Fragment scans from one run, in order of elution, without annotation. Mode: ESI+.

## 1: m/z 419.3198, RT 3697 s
95.1156: 54 | 127.0672: 808 | 149.0086: 237 | 164.9763: 74 | 166.1541: 56 | 167.1096: 276 | 195.1667: 84 | 247.1653: 84 | 251.2390: 65 | 261.1378: 157 | 275.0893: 999 | 279.2165: 102 | 289.0778: 294 | 293.1347: 239 | 307.2255: 88 | 362.2364: 46 | 363.3178: 204 | 373.3933: 62 | 375.4142: 45 | 401.4378: 398 | 402.3828: 46

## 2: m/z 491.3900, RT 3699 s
95.0871: 404 | 100.0653: 264 | 111.1184: 253 | 136.9737: 525 | 195.0376: 593 | 279.8370: 235 | 292.3219: 231 | 294.9818: 265 | 349.2541: 250 | 361.2274: 288 | 473.4381: 462 | 491.3881: 999

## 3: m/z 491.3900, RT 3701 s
277.1528: 114 | 290.2104: 87 | 291.3564: 79 | 295.2026: 82 | 305.2428: 143 | 308.3806: 79 | 309.3126: 84 | 332.3888: 80 | 333.2654: 96 | 351.3992: 84 | 366.3127: 101 | 379.2615: 128 | 401.4795: 93 | 434.5071: 110 | 435.4491: 99 | 441.6578: 95 | 445.4319: 85 | 446.4679: 149 | 453.1014: 110 | 456.2731: 71 | 473.4482: 999 | 474.4320: 138

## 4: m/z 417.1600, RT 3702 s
117.0110: 595 | 147.0218: 123 | 147.1182: 50 | 165.0328: 143 | 181.0361: 351 | 183.0518: 105 | 199.0470: 333 | 210.9933: 36 | 215.0847: 32 | 229.0042: 97 | 305.0361: 47 | 331.0884: 65 | 361.0999: 235 | 387.1528: 69 | 417.1624: 999

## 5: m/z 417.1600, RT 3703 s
165.0340: 366 | 181.0477: 58 | 304.9915: 97 | 361.1292: 999 | 387.1677: 98

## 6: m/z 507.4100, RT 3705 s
224.9435: 149 | 253.0034: 149 | 255.1814: 64 | 271.1561: 47 | 399.4401: 45 | 417.4047: 429 | 435.4164: 881 | 448.3560: 75 | 453.4032: 107 | 461.3606: 104 | 462.3444: 999 | 471.4275: 52 | 477.1890: 70 | 489.2967: 226 | 490.4203: 60

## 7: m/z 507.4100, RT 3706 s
225.0078: 148 | 253.0787: 113 | 417.4198: 483 | 435.4071: 907 | 448.4673: 54 | 453.5530: 104 | 461.4321: 109 | 462.3835: 999 | 477.3950: 68 | 489.5320: 250 | 490.4996: 59

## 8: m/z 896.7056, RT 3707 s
254.9945: 169 | 283.2151: 447 | 283.8527: 121 | 303.2084: 87 | 453.3480: 190 | 463.3589: 111 | 502.1778: 129 | 574.4559: 98 | 613.4294: 110 | 634.1720: 176 | 638.3883: 126 | 641.5564: 81 | 675.7515: 146 | 734.4902: 309 | 773.0492: 96 | 780.7306: 345 | 788.3512: 110 | 837.7357: 146 | 862.6548: 92 | 867.8009: 136 | 878.7057: 999 | 879.6952: 531

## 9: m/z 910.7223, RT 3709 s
282.2258: 224 | 286.9998: 999 | 327.0447: 184 | 375.1866: 173 | 412.4709: 194 | 521.9910: 265 | 542.4865: 260 | 608.6013: 193 | 609.3945: 270 | 630.4930: 208 | 667.2939: 444 | 711.1697: 288 | 760.5667: 280 | 774.3773: 193 | 786.4829: 235 | 794.3842: 258 | 809.4468: 220 | 840.5482: 265 | 844.8635: 316 | 850.4926: 189 | 892.8462: 431 | 893.8645: 334

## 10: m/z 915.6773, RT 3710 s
307.3420: 79 | 469.3663: 999 | 540.4344: 68 | 618.4301: 152 | 631.6974: 74 | 655.6484: 184 | 709.3871: 99 | 735.6927: 52 | 741.8187: 115 | 742.7360: 70 | 743.6671: 58 | 788.6125: 77 | 789.6416: 91 | 839.4830: 97 | 850.1833: 89 | 856.9608: 121 | 857.8624: 72 | 859.6202: 81 | 869.7758: 67 | 871.9187: 193 | 879.6550: 120 | 899.0394: 109

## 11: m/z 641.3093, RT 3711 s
194.9368: 164 | 267.2257: 473 | 339.9718: 170 | 622.3788: 69 | 624.1022: 999

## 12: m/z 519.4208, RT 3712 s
265.2990: 42 | 297.2289: 77 | 311.2884: 54 | 319.2982: 83 | 363.4030: 44 | 447.3949: 112 | 461.4128: 73 | 463.5636: 73 | 474.3873: 49 | 476.4827: 50 | 483.5204: 42 | 488.4693: 50 | 501.4965: 999 | 502.5086: 182 | 503.3150: 47 | 510.1772: 51

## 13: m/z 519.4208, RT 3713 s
137.0866: 49 | 191.2151: 42 | 221.2187: 45 | 237.1792: 48 | 257.1980: 69 | 262.3214: 59 | 263.2799: 99 | 265.1077: 49 | 297.0965: 63 | 303.2103: 46 | 311.1931: 76 | 319.3021: 55 | 403.3855: 95 | 445.3958: 42 | 447.4030: 138 | 461.4900: 124 | 462.8209: 40 | 483.3953: 53 | 501.4531: 999 | 502.3991: 264 | 503.2591: 145 | 510.3670: 61

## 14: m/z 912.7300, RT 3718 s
310.2838: 343 | 461.3599: 539 | 538.3950: 927 | 572.9682: 448 | 629.8835: 708 | 641.0094: 368 | 655.3411: 657 | 657.4486: 482 | 659.4880: 489 | 664.7217: 306 | 691.6816: 732 | 716.6079: 999 | 746.8514: 642 | 756.8031: 477 | 778.5006: 376 | 796.9376: 352 | 805.3263: 590 | 852.8522: 419 | 870.3535: 663 | 881.7009: 329 | 894.7830: 745 | 895.5983: 623

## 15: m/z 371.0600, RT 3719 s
128.9486: 208 | 146.9504: 145 | 194.9655: 156 | 241.1115: 175 | 259.1216: 619 | 295.0443: 114 | 311.0397: 67 | 328.9408: 999 | 353.0238: 170 | 355.0650: 409

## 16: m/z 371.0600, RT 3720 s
111.0256: 43 | 128.9531: 199 | 146.9977: 152 | 194.9960: 175 | 241.1223: 156 | 259.1066: 571 | 294.9368: 88 | 310.9791: 82 | 328.9459: 999 | 329.8337: 41 | 352.9945: 217 | 355.0607: 418

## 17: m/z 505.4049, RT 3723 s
111.1172: 79 | 174.8757: 74 | 189.9530: 80 | 213.1736: 172 | 235.1358: 120 | 267.1270: 51 | 281.1155: 66 | 282.0748: 52 | 292.1368: 199 | 336.3465: 63 | 345.2019: 51 | 360.2307: 77 | 363.8259: 80 | 383.3456: 104 | 417.3121: 100 | 433.0136: 148 | 439.5066: 54 | 451.3927: 166 | 475.4559: 78 | 487.5874: 999 | 488.4715: 465 | 489.4285: 107

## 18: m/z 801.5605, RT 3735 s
203.2515: 43 | 219.1841: 999 | 650.9744: 65 | 660.6128: 57 | 728.5796: 61 | 782.9852: 72 | 783.9451: 323 | 784.7347: 156 | 789.1620: 67

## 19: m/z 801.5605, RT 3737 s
203.2127: 117 | 219.1380: 999 | 616.5513: 53 | 660.5702: 48 | 695.8108: 41 | 728.4225: 105 | 743.8259: 48 | 782.9565: 106 | 783.6772: 184 | 784.6232: 243

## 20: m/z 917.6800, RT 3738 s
449.4732: 214 | 469.2732: 638 | 470.4416: 711 | 471.3169: 397 | 593.5934: 151 | 609.2946: 185 | 617.7728: 160 | 661.6270: 200 | 663.6345: 151 | 673.7296: 162 | 755.5077: 206 | 784.7594: 231 | 822.5536: 346 | 823.8019: 158 | 834.9082: 341 | 852.7119: 999 | 855.8671: 277 | 857.8679: 339 | 864.5038: 262 | 882.6984: 204 | 888.6228: 188 | 900.3948: 632

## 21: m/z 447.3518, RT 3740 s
85.0823: 226 | 141.0847: 696 | 149.0370: 54 | 289.0765: 999 | 307.1365: 321

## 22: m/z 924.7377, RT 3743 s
311.2377: 724 | 311.9179: 261 | 359.2249: 213 | 360.3626: 575 | 517.6232: 338 | 625.3041: 369 | 664.5520: 208 | 749.6432: 706 | 767.5048: 447 | 784.6719: 999 | 800.1384: 554 | 804.6886: 602 | 812.6333: 457 | 818.8142: 349 | 843.8165: 258 | 876.8953: 361 | 878.8140: 277 | 881.0100: 398 | 884.7683: 334 | 888.5803: 370 | 889.7655: 276 | 906.8262: 976

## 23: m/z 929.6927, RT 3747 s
312.3528: 73 | 343.2009: 50 | 351.2807: 51 | 469.4172: 288 | 497.3865: 60 | 499.4979: 52 | 551.6987: 52 | 574.4078: 47 | 729.6366: 94 | 739.5636: 106 | 745.9015: 64 | 755.7371: 103 | 781.8235: 94 | 813.8236: 54 | 822.1692: 57 | 838.6361: 50 | 857.7311: 56 | 863.7502: 79 | 871.6516: 91 | 893.9075: 52 | 911.9794: 172 | 929.6979: 999

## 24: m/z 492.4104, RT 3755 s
403.4156: 64 | 421.4164: 137 | 447.4131: 129 | 448.3651: 999 | 475.4516: 94

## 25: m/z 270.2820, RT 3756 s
158.0981: 999 | 210.1057: 66 | 252.0645: 150 | 253.1278: 67

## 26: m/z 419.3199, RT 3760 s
85.0794: 320 | 97.0574: 46 | 113.0822: 92 | 127.0954: 699 | 139.0255: 56 | 141.1546: 182 | 149.0422: 174 | 165.0960: 97 | 167.0530: 288 | 195.0005: 57 | 213.0183: 50 | 251.2148: 69 | 261.0223: 139 | 275.1190: 999 | 279.2563: 74 | 289.2126: 138 | 293.1127: 324 | 307.2008: 59 | 361.2138: 53 | 363.1066: 276 | 384.2878: 51 | 401.3925: 622

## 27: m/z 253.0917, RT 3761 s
59.0877: 353 | 111.0154: 50 | 123.1073: 62 | 137.0777: 80 | 141.1345: 84 | 147.0723: 59 | 151.0699: 95 | 167.1411: 67 | 168.9669: 53 | 174.9908: 99 | 177.0797: 192 | 193.0394: 757 | 195.0473: 470 | 197.1494: 102 | 207.1452: 55 | 211.0421: 570 | 217.2034: 85 | 225.1397: 146 | 235.1790: 999

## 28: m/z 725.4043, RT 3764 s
339.9589: 257 | 351.3406: 999 | 352.2884: 47 | 362.3669: 65 | 364.3776: 90 | 365.3217: 55 | 584.4333: 54 | 706.9895: 81 | 708.2825: 607

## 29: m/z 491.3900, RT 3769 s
111.0427: 82 | 149.1093: 96 | 182.9452: 181 | 211.2135: 99 | 235.0626: 79 | 243.1389: 112 | 277.1435: 115 | 295.1812: 83 | 321.2083: 77 | 333.2404: 201 | 361.2697: 174 | 379.3190: 686 | 417.4032: 119 | 431.4566: 204 | 446.4848: 191 | 453.0582: 144 | 453.9549: 84 | 455.1506: 341 | 456.1096: 126 | 473.4244: 999 | 474.4310: 148 | 482.7076: 149

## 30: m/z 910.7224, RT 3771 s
338.2664: 182 | 409.3853: 338 | 450.4428: 302 | 489.1042: 259 | 524.2567: 381 | 541.2982: 230 | 628.6008: 371 | 657.2149: 411 | 658.2234: 342 | 667.1996: 259 | 685.9244: 312 | 751.6063: 498 | 783.1079: 278 | 826.3800: 349 | 836.7058: 561 | 851.7850: 449 | 861.5419: 199 | 866.4639: 305 | 869.5284: 384 | 875.9395: 181 | 889.0435: 999 | 895.3698: 486

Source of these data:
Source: Mus musculus
MS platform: LTQ Orbitrap Velos
Preparation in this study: Lipid extraction from about 2x10^5 dendritic cells; LC-MS in positive ion mode on an LTQ Orbitrap Velos.
Run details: treatment: West Nile virus wild type (WNV-NY); method: lipidomics, positive mode, LTQ Orbitrap Velos; time: 4 h; material: dendritic cells
Data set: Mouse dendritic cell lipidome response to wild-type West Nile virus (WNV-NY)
